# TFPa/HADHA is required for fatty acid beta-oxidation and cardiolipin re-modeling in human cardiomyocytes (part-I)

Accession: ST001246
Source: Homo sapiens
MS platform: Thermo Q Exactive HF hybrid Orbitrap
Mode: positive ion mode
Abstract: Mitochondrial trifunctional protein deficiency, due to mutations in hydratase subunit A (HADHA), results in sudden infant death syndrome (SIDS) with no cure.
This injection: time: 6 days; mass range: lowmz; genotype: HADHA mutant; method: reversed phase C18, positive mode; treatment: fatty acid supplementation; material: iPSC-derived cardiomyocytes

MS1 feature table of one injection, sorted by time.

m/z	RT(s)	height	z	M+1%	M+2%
214.956	288	1.3e5	-	-	-
196.156	288	9.0e4	-	-	-
137.071	288	7.7e4	-	-	-
151.096	288	5.0e4	-	-	-
989.485	289	1.2e5	-	-	-
258.115	289	1.0e5	-	-	-
372.738	289	5.6e4	-	-	-
887.564	289	1.9e5	1	57	-
130.153	289	1.4e5	-	-	-
279.094	289	4.9e4	-	-	-
862.510	290	1.7e5	1	46	-
170.117	290	8.2e4	-	-	-
297.290	290	8.0e4	-	-	-
237.171	290	7.9e4	-	-	-
276.878	290	4.7e4	-	-	-
214.033	290	1.5e5	-	-	-
920.468	290	7.9e4	-	-	-
170.027	290	4.6e4	-	-	-
722.511	291	1.3e5	-	-	-
353.252	291	1.3e5	-	-	-
279.182	291	7.4e4	-	-	-
864.509	291	4.7e4	-	-	-
214.071	292	1.9e5	-	-	-
214.147	292	1.6e5	-	-	-
142.996	292	1.3e5	-	-	-
150.023	292	5.0e4	-	-	-
371.315	292	1.1e5	-	-	-
156.138	292	9.4e4	-	-	-
754.535	293	2.2e5	-	-	-
186.185	293	8.5e4	-	-	-
216.079	293	7.2e4	-	-	-
268.864	293	5.3e4	-	-	-
282.279	293	4.6e4	-	-	-
214.952	293	1.9e5	-	-	-
279.094	293	5.3e4	-	-	-
190.122	293	4.8e4	-	-	-
830.567	294	1.5e5	-	-	-
441.297	294	9.2e4	-	-	-
210.084	294	8.7e4	-	-	-
130.153	294	1.5e5	-	-	-
